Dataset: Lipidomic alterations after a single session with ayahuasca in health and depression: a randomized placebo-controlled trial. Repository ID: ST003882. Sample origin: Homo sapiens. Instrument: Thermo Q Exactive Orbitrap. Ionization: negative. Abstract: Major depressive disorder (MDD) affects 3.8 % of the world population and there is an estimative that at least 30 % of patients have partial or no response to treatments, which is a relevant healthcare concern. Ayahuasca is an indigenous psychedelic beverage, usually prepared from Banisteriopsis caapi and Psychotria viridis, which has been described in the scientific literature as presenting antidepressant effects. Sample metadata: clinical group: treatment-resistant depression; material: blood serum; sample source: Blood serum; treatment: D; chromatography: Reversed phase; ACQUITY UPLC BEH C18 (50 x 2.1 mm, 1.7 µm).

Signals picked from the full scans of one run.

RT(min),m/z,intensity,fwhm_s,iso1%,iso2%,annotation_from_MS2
12.98,203.9999,7.5e5,27,-,-,
13.04,168.9141,9.1e5,28,-,-,
13.04,510.3285,6.0e5,40,-,-,
13.04,497.1673,6.0e5,61,-,-,
13.04,171.8886,5.9e5,14,-,-,
13.05,540.3214,8.4e5,22,-,-,
13.05,273.0981,6.1e5,16,-,-,
13.06,483.3100,1.1e6,27,-,-,
13.06,195.9330,1.1e6,32,-,-,
13.06,198.9076,6.4e5,19,-,-,
13.07,188.0353,5.9e5,18,-,-,
13.08,513.3021,1.3e6,21,-,-,
13.11,225.9266,1.0e6,21,-,-,
13.11,202.9968,9.3e5,25,-,-,
13.12,441.2629,1.1e7,20,27,38,
13.12,514.3044,5.5e5,21,-,-,
13.13,170.9112,5.6e5,26,-,-,
13.14,468.2816,5.9e6,24,30,8,
13.14,353.0136,1.1e6,25,23,56,
13.14,245.1029,1.1e6,23,-,-,C11H17O6-
13.15,269.0883,1.4e6,90,-,-,
13.15,229.1079,6.1e5,111,-,-,
13.16,121.9440,1.1e6,24,-,-,
13.16,591.2796,5.9e5,16,-,-,
13.20,119.9470,3.1e6,29,-,-,
13.20,159.0662,1.3e6,112,-,-,
13.20,173.0454,1.1e6,62,-,-,
13.20,362.9817,9.2e5,13,-,-,
13.22,143.0349,6.6e5,17,-,-,
13.24,465.3072,2.0e7,25,30,6,
13.24,116.9725,3.0e6,23,-,-,
13.24,118.9695,1.1e6,23,-,-,
13.24,469.0290,8.5e5,11,-,-,
13.24,280.9791,8.5e5,15,-,-,
13.24,137.0275,7.0e5,11,-,-,
13.24,405.2861,6.4e5,16,-,-,
13.25,305.0231,4.3e6,16,11,-,
13.25,143.9913,2.7e6,23,-,-,
13.25,465.9866,6.4e5,16,-,-,
13.26,356.9647,2.3e6,18,-,-,
13.26,157.0505,2.0e6,13,-,-,
13.26,545.0153,2.0e6,18,-,-,
13.26,383.9836,1.2e6,21,-,-,
13.27,387.0261,2.3e6,15,15,-,
13.27,301.9805,1.3e6,24,-,-,
13.27,358.9616,7.8e5,16,-,-,
13.28,141.0169,7.8e7,40,-,-,
13.28,145.0506,3.7e6,17,9,-,
13.28,438.9674,1.3e6,17,20,37,
13.28,627.0182,8.6e5,12,-,-,
13.28,230.0280,7.8e5,11,-,-,
13.28,520.9702,6.8e5,13,-,-,
13.29,463.0123,4.7e6,19,-,-,
13.29,143.0210,8.1e5,18,-,-,
13.31,223.0199,4.3e6,19,-,-,
13.31,219.9774,3.8e6,54,-,-,
13.31,232.9244,7.1e5,11,-,-,
13.32,274.9618,1.8e6,27,-,-,
13.32,574.9660,9.4e5,10,-,-,
13.32,227.0531,8.9e5,12,-,-,
13.33,142.0201,3.2e6,40,-,-,
13.34,192.9585,7.4e6,38,-,-,
13.34,194.9556,2.4e6,32,-,-,
13.34,451.2916,1.5e6,20,-,-,
13.34,276.9587,8.5e5,21,-,-,
13.34,137.0273,7.1e5,4,-,-,
13.34,178.9781,6.3e5,21,-,-,
13.35,464.0155,7.0e5,16,-,-,
13.35,291.0076,5.7e5,14,-,-,
13.37,381.0091,1.2e7,21,-,-,
13.37,434.9320,5.7e5,12,-,-,
13.38,127.0012,3.6e6,14,-,-,
13.38,448.9965,1.6e6,13,-,-,
13.38,400.9982,1.2e6,16,29,-,
13.38,775.6129,7.8e5,6,-,-,
13.38,270.9258,7.4e5,12,-,-,
13.38,530.9995,6.9e5,11,-,-,
13.39,236.9922,2.8e6,15,21,18,
13.39,524.9823,1.7e6,11,-,-,
13.39,176.9809,1.1e6,48,-,-,
13.39,254.9486,9.6e5,14,-,-,
13.39,672.9349,6.4e5,9,-,-,
13.39,596.9567,5.9e5,14,-,-,
13.40,284.9904,3.3e6,14,9,-,
13.40,382.0125,1.4e6,21,-,-,
13.40,703.0044,9.5e5,15,-,-,
13.40,394.9814,9.1e5,14,-,-,
13.41,202.9873,1.2e7,18,5,-,
13.41,366.9933,2.3e6,14,11,-,
13.41,187.0097,1.7e6,17,17,17,
13.41,432.9506,1.2e6,19,-,-,
13.41,285.0260,1.0e6,19,-,-,
13.41,606.9857,9.1e5,10,30,-,
13.41,352.9445,5.8e5,15,-,-,
13.42,360.9764,2.8e6,12,10,-,
13.42,442.9794,2.0e6,10,10,-,
13.42,352.9290,1.3e6,14,-,-,
13.42,269.0129,7.5e5,11,-,-,
13.42,427.0019,6.4e5,10,-,-,
13.42,447.0347,5.8e5,18,-,-,
13.44,377.9665,9.4e5,11,-,-,
13.44,514.9542,7.2e5,13,-,-,
13.45,299.0059,3.2e7,27,8,2,
13.45,456.9953,1.6e7,15,-,-,
13.45,283.0285,6.6e6,22,16,-,
13.45,538.9982,6.4e6,14,19,5,
13.45,621.0012,2.8e6,15,17,-,
13.45,476.9842,2.1e6,12,27,36,
13.45,365.0313,1.9e6,18,19,-,
13.45,217.0388,1.8e6,28,-,-,
13.45,574.9513,8.4e5,8,-,-,
13.45,600.9692,7.8e5,9,-,-,
13.45,396.9826,6.1e5,16,-,-,
13.45,650.9514,6.0e5,11,-,-,
13.45,656.9551,5.9e5,10,49,-,
13.45,428.9149,5.4e5,11,-,-,
13.45,697.9907,5.4e5,13,-,-,
13.46,441.0175,3.5e6,14,23,14,
13.46,350.9475,1.7e6,16,-,-,
13.46,523.0205,1.5e6,12,32,17,
13.46,772.9736,1.0e6,14,-,-,
13.46,302.9988,8.4e5,16,-,-,
13.46,501.0262,7.6e5,8,45,34,
13.46,334.9701,6.2e5,13,-,-,
13.46,217.0170,5.9e5,17,-,-,
13.47,568.9479,1.3e6,11,-,-,
13.47,203.9826,9.0e5,21,-,-,
13.47,460.9882,7.7e5,11,-,-,
13.47,459.9698,7.0e5,17,-,-,
13.47,216.9169,6.7e5,19,-,-,
13.47,216.9883,6.5e5,11,-,-,
13.48,201.0254,4.1e7,25,12,14,
13.48,457.9987,2.1e6,15,-,-,
13.48,344.9989,1.2e6,11,-,-,
13.48,174.9923,6.4e5,29,-,-,
13.48,379.0034,5.7e5,12,-,-,
13.48,224.9927,5.7e5,22,-,-,
13.50,374.9919,3.8e7,18,11,2,
13.50,359.0145,1.3e7,16,21,14,
13.50,532.9811,6.0e6,16,16,-,
13.50,614.9842,4.8e6,17,19,-,
13.50,599.0069,1.6e6,9,32,19,
13.50,674.9926,6.4e5,7,-,-,
13.50,854.9763,5.7e5,11,-,-,
13.51,217.0029,2.4e8,27,6,1,
13.51,517.0035,3.1e6,14,29,17,
13.51,696.9875,2.2e6,17,-,-,
13.51,378.9848,1.6e6,18,-,-,
13.51,343.0368,1.3e6,15,39,-,
13.51,681.0096,7.3e5,12,-,-,
13.51,234.9756,6.8e5,23,-,-,
13.51,778.9907,6.8e5,17,-,-,
13.52,220.9957,5.0e6,27,-,-,
13.52,690.9704,1.0e6,16,-,-,
13.54,217.0116,1.2e6,20,-,-,
13.56,216.9887,6.5e5,13,-,-,
13.57,216.9943,1.3e6,19,-,-,
13.58,775.6128,2.2e6,4,47,-,
13.58,778.5867,1.8e6,4,58,-,
13.58,339.1997,1.3e6,12,-,-,
13.58,686.5685,1.3e6,9,43,-,
13.58,659.5497,1.2e6,8,39,41,
13.58,751.5685,9.4e5,4,-,-,
13.58,427.2336,8.2e5,4,-,-,
13.58,670.5741,7.1e5,6,-,-,
13.58,643.5548,5.6e5,4,-,-,
13.62,297.1529,8.6e5,7,-,-,
13.68,132.8678,1.1e6,13,-,-,
13.68,134.8651,6.6e5,14,-,-,
13.70,123.9019,7.9e5,17,-,-,
13.76,276.9311,9.4e5,6,-,-,
13.76,254.9492,8.8e5,6,-,-,
13.78,194.9279,8.7e5,6,-,-,
13.78,200.9450,5.7e5,7,-,-,
13.81,146.9658,2.1e7,12,-,-,
